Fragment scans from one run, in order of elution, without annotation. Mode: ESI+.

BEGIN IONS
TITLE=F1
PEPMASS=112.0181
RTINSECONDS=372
70.943 7
79.997 4
88.005 7
89.003 100
97.010 3
98.008 56
107.013 4
112.019 4
END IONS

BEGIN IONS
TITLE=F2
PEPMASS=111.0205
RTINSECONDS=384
56.966 4
60.045 2
78.000 3
79.000 4
87.005 23
88.005 100
96.010 4
97.010 59
99.014 4
106.015 4
END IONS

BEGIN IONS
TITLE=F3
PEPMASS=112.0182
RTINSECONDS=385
70.943 16
79.997 4
88.005 6
88.953 4
89.003 100
97.010 3
98.008 61
107.013 3
END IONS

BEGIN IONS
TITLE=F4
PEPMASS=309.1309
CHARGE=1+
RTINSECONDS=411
59.931 8
71.003 11
72.938 8
85.029 6
95.087 6
113.965 13
141.960 10
159.970 9
238.234 6
309.131 100
END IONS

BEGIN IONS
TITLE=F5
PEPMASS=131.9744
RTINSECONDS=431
71.000 6
71.004 7
72.938 9
86.097 86
90.904 97
97.009 6
99.004 58
108.915 8
122.020 100
131.975 5
END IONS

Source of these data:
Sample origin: Mus musculus
Instrument: Q Exactive Plus
Material: lung tissue
Method: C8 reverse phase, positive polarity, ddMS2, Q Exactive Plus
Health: healthy
Extract: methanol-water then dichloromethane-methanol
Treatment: uninfected control
Latitude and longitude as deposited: 35.19 N, 97.44 W
Title: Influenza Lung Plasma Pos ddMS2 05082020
